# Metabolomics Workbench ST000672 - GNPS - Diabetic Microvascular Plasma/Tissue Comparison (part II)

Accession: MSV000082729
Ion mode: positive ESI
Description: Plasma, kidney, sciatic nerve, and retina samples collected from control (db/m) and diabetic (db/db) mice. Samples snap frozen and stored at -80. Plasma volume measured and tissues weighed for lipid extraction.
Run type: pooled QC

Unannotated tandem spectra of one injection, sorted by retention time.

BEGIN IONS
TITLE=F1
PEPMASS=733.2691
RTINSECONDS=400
125.0004 4
184.0733 100
185.0769 12
186.0741 4
590.5032 3
591.5184 5
592.5306 20
END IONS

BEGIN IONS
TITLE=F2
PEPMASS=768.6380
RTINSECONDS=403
86.0981 2
125.0004 6
184.0734 91
323.2944 5
341.3054 4
482.3599 3
526.2936 6
627.5334 100
760.5826 3
766.1369 8
END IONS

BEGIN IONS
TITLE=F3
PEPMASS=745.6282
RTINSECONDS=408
124.9995 3
184.0729 100
185.0757 17
603.5344 3
604.5378 56
743.2175 3
END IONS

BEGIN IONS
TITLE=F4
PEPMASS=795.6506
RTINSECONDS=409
124.9995 4
184.0732 100
185.0761 19
652.5378 12
653.5406 11
654.5455 66
793.0645 6
END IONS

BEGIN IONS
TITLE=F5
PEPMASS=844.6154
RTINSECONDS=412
184.0722 21
659.5943 5
703.5620 7
761.5933 6
786.6013 76
834.5941 1
835.6088 2
836.6107 4
837.6144 1
844.6204 100
END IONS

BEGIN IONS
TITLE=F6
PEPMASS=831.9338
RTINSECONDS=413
184.0732 84
185.0787 5
603.5312 38
648.5708 9
649.5052 4
651.5346 38
668.6708 4
744.5444 25
744.5889 14
772.5718 7
786.6131 6
810.5951 87
811.6080 100
812.5992 27
END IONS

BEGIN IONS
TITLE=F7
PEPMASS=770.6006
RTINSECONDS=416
184.0733 4
341.3055 7
342.3090 9
343.3120 6
627.5344 15
628.5377 23
629.5395 100
768.1054 1
END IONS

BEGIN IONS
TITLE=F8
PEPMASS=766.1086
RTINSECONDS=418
184.0724 78
185.0802 12
339.2839 9
341.3044 7
387.2935 14
480.3398 6
603.5358 40
605.5334 7
624.5236 5
625.5224 100
625.5720 4
627.5331 29
764.1186 4
END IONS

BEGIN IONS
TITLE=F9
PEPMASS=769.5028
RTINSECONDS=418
203.1795 2
330.2799 2
331.2829 2
341.3047 16
342.3086 15
396.3192 1
626.5349 3
627.5325 34
628.5356 100
629.5846 2
629.9815 2
630.1823 4
630.5570 2
767.1032 2
END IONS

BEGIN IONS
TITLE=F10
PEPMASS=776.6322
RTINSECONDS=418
184.0732 32
185.0775 5
307.2992 5
385.2734 100
387.2891 6
390.2755 5
392.2925 51
413.3014 7
508.2789 5
627.5361 20
628.5348 8
635.5387 34
758.5609 5
768.5522 23
END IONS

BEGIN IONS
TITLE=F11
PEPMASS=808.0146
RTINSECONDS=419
166.0580 3
184.0726 100
185.0756 14
624.4866 3
625.4728 2
625.5010 2
625.5204 4
666.5403 5
749.5057 2
786.5831 4
786.6133 6
787.5706 2
787.6120 13
788.6050 3
END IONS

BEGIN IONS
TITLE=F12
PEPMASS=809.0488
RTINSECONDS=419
124.9978 3
184.0729 100
185.0741 6
604.5463 3
625.5109 6
625.5323 3
626.5156 4
626.5353 3
627.5306 3
749.5059 8
749.5273 2
750.5082 8
807.0718 4
809.0470 3
END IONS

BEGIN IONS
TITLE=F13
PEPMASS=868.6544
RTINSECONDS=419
184.0730 12
627.5248 2
628.5358 9
683.5964 2
765.4624 2
768.5524 2
769.5593 13
808.5007 5
810.5988 100
868.6469 24
END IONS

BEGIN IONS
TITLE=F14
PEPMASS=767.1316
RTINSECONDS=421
184.0731 61
185.0775 6
339.2929 5
340.2913 4
341.3066 13
388.2926 4
603.5271 6
604.5299 7
625.5164 44
626.5211 100
627.5353 99
723.4797 5
724.4943 12
750.5446 5
END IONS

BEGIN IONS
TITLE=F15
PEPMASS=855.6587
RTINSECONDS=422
184.0728 2
341.3051 6
627.5319 100
768.5486 100
855.6526 74
END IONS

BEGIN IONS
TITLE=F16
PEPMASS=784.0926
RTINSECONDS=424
184.0735 100
185.0771 6
628.5396 16
629.5405 11
642.5461 6
643.5634 5
END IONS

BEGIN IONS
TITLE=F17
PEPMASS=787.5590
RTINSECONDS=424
86.0985 3
125.0004 8
184.0735 100
185.0762 36
525.3732 3
785.0933 12
END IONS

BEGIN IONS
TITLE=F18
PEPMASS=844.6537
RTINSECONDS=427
184.0736 13
659.5956 1
786.6005 100
844.6445 27
END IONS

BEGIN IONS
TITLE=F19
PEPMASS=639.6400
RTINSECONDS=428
88.1141 51
264.2659 5
264.2934 3
510.2865 3
516.4987 2
534.5223 20
552.5331 15
573.5106 1
639.6418 100
END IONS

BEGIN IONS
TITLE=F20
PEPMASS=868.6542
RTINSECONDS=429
184.0733 12
683.5701 1
683.6086 2
808.5034 3
808.5297 2
810.5994 100
868.6597 15
END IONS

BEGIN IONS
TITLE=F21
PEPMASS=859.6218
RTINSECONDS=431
184.0741 7
225.0989 4
307.3013 3
490.2722 100
635.5195 3
635.5442 12
676.5255 8
758.5490 18
772.5794 4
786.5778 5
799.5280 21
800.5165 16
801.6224 15
842.6005 4
END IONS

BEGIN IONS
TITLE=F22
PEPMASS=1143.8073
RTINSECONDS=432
604.5981 2
622.6166 15
640.6255 73
657.6306 2
721.5897 1
753.5513 2
802.6661 4
802.7061 1
964.7284 13
1108.7778 1
1126.7833 100
1143.8036 15
END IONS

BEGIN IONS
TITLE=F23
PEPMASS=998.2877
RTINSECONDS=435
281.0515 7
341.0186 9
355.0703 20
371.1022 21
429.0886 14
445.1207 14
503.0998 4
519.1256 3
656.6196 5
657.6079 3
657.6318 4
963.2580 13
981.7239 10
998.2866 100
END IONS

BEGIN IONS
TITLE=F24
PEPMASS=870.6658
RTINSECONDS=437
184.0726 11
812.6110 100
870.6639 24
END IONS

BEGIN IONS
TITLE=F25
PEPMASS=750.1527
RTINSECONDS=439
184.0738 100
185.0775 27
186.0791 32
359.2672 6
361.2808 12
387.2875 8
390.2728 10
392.2875 8
606.5465 8
606.5666 9
609.5320 30
707.4937 37
747.5818 8
747.6160 9
END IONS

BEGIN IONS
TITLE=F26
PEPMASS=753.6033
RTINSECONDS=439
203.1806 6
269.2263 5
294.3161 6
295.3199 5
307.3004 6
308.3042 5
361.2753 91
362.2790 100
392.2940 72
393.2975 62
484.2812 8
485.2861 12
612.5443 69
735.5516 11
END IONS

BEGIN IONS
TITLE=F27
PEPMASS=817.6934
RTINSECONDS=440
184.0732 100
185.0763 15
465.3507 9
634.5264 5
634.5509 5
634.6119 8
730.5692 5
734.5747 10
758.5193 38
758.5544 10
758.6091 8
759.5778 40
759.6359 51
799.6892 5
END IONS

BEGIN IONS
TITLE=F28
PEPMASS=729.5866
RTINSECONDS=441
294.3146 4
307.2992 6
308.3044 5
337.2744 99
338.2784 100
339.2924 4
340.2949 5
392.2932 57
393.2966 57
460.2840 6
461.2889 7
587.5379 5
588.5421 64
711.5562 7
END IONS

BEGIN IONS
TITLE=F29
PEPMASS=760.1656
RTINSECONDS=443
124.9991 3
184.0736 100
185.0752 4
758.1726 3
END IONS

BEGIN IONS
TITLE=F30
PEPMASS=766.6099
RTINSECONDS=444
184.0737 11
185.0769 2
186.0783 2
187.0796 1
339.2887 1
361.2733 2
378.2766 3
389.3053 7
406.3086 2
611.5370 1
625.5227 16
766.6001 100
END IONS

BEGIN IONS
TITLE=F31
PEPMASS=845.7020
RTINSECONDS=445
184.0736 26
605.5491 14
665.6277 24
683.6362 46
742.4899 9
746.5760 13
758.5820 7
762.6018 51
785.5225 26
786.5577 10
786.6115 10
787.6029 100
787.6614 17
828.6265 7
END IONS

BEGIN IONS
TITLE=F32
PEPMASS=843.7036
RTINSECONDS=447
184.0744 23
638.5736 1
658.5797 1
660.5430 6
760.5726 3
767.6335 2
784.5334 26
784.6054 1
785.5461 1
785.6519 100
826.6940 1
END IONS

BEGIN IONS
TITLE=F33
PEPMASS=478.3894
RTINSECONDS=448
88.1126 100
478.3965 41
END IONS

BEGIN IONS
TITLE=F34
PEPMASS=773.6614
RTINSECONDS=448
184.0734 62
185.0763 4
631.5712 6
632.5690 100
END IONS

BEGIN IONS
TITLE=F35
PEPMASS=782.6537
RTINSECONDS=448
184.0729 84
198.0890 4
262.2530 23
341.3093 4
584.5760 12
586.5800 3
599.5106 3
602.5862 46
620.5946 6
627.5288 43
640.5678 3
641.5635 26
723.4943 8
764.6370 100
END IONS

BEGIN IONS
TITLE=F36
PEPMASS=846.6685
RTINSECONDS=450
184.0733 12
661.6116 1
684.6400 2
788.6149 100
846.6641 21
END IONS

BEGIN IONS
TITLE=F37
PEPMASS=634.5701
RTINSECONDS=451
133.1010 2
171.1167 2
185.1320 1
189.1632 2
203.1788 8
239.2361 2
257.2476 2
259.2417 2
269.2260 12
287.2372 18
313.2740 100
361.2739 21
599.5007 24
617.5139 32
END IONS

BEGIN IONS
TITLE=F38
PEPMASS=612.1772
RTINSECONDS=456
221.0868 6
313.2753 24
314.2808 31
315.2796 16
337.2771 20
338.2785 27
339.2851 13
355.0708 11
356.0730 9
357.0712 27
576.5065 77
577.5150 97
595.5150 6
612.1837 100
END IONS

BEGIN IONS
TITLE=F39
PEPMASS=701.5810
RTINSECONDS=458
59.0638 27
184.0733 100
187.0794 3
303.2323 8
441.3828 3
641.4900 5
683.5335 9
END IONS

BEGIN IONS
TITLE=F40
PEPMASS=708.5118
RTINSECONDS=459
383.1405 1
439.2017 5
495.2649 20
495.3025 1
551.3286 25
567.5489 1
607.3889 30
663.4500 65
706.2164 1
708.5076 100
END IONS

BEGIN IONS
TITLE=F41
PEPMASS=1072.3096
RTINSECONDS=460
281.0504 4
341.0145 4
355.0701 17
371.1004 14
429.0873 10
445.1208 10
503.1046 6
519.1370 3
663.4570 2
664.4564 4
665.4599 2
1012.7028 2
1037.2642 9
1072.3021 100
END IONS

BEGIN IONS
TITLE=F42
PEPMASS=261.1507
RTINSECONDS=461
98.9768 100
99.9812 33
101.0090 9
140.0016 26
141.0063 37
158.9945 7
159.0289 24
160.0049 15
160.0351 24
200.0594 16
201.0643 9
201.1069 16
201.1303 7
261.1505 16
END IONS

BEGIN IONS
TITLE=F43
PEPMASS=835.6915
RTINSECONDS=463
184.0736 35
185.0763 4
652.6001 61
654.6334 3
655.6323 7
671.6356 4
672.6394 6
673.6419 14
776.5920 100
777.6241 7
833.0011 3
END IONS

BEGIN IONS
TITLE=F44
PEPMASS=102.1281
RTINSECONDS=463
57.0731 1
58.0695 3
59.9013 1
60.0478 38
60.0844 36
74.0988 1
84.0836 1
102.1297 100
END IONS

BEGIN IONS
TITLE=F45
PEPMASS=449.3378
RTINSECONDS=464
59.0634 60
410.3046 4
419.3064 11
419.3533 3
449.3383 100
END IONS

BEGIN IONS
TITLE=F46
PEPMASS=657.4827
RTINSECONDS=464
592.3818 30
622.4116 15
622.4398 5
639.6281 5
640.4126 10
640.5547 15
657.4808 100
END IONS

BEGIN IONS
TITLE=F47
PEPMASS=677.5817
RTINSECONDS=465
59.0638 20
184.0792 1
379.2670 4
379.2887 5
380.2819 6
579.5617 2
600.5206 1
677.5750 100
END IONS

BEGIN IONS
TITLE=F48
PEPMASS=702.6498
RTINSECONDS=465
59.0631 14
184.0725 17
313.2723 4
339.2893 12
364.2581 8
462.3084 1
561.5152 4
561.5519 4
561.5792 1
626.5790 2
626.6089 2
684.5977 3
685.5139 2
702.6479 100
END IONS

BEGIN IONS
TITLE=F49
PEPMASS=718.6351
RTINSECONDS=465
86.0997 2
100.1137 28
184.0734 74
313.2773 2
577.5080 35
577.5343 23
603.5320 18
611.2627 10
718.6287 100
END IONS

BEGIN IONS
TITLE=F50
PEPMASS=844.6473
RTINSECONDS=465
161.1337 2
184.0731 6
197.0803 21
237.1128 2
475.4217 2
711.5275 2
761.5634 1
785.5082 2
785.5358 3
786.6044 44
793.6130 15
809.6097 3
827.6229 3
844.6398 100
END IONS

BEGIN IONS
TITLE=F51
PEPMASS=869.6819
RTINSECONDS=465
184.0757 10
626.5872 4
641.5934 4
684.5885 2
750.5491 3
750.5712 5
782.5695 6
809.6370 26
810.5474 4
810.5995 5
811.6086 59
811.6653 17
851.6222 2
869.6696 100
END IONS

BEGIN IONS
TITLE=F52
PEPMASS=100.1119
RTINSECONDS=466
53.0414 5
55.0571 100
58.0674 8
83.0871 89
100.1143 96
END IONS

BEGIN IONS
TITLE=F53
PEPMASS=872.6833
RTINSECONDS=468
184.0729 15
185.0746 1
813.6833 7
814.6835 100
END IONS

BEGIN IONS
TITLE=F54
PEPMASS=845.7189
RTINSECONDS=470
184.0726 20
787.5979 1
787.6655 100
845.7126 23
END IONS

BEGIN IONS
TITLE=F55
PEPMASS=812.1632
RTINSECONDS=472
184.0739 100
627.5313 12
628.5900 9
631.6201 18
632.6298 12
751.5718 12
752.5847 16
787.6666 25
788.6693 18
793.6742 46
794.6750 30
809.6501 32
810.6598 30
812.1622 24
END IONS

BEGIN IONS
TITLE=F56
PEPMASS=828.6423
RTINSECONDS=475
184.0735 10
197.0809 9
630.6205 1
645.4830 8
648.6285 2
666.6422 1
711.5366 1
769.4772 8
775.5970 1
793.6095 18
810.6748 3
811.6244 4
811.6813 2
828.6431 100
END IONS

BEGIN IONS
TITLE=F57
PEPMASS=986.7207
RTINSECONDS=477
262.2514 2
306.2822 1
341.3042 2
360.1926 1
626.6192 2
627.5334 40
644.6367 11
662.6426 2
768.5513 18
806.6852 6
824.6994 2
968.7399 15
983.5551 1
986.7220 100
END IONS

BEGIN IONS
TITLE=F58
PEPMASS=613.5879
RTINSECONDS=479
313.2740 18
314.2776 19
339.2903 16
340.2935 21
577.5159 1
578.5222 100
596.5330 6
END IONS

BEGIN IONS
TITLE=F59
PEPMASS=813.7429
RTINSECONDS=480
86.0982 4
125.0004 10
166.0632 2
184.0735 100
184.8576 6
184.9635 6
185.0661 4
185.1686 5
612.6051 3
736.5960 2
795.6724 31
811.0900 14
END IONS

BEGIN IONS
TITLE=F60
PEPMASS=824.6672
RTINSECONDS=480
184.0731 63
198.0898 4
397.3716 12
641.6008 4
652.5958 18
683.5902 97
765.5936 10
766.5698 5
776.5864 33
777.6066 4
795.6800 6
813.6841 100
814.6902 15
822.0626 3
END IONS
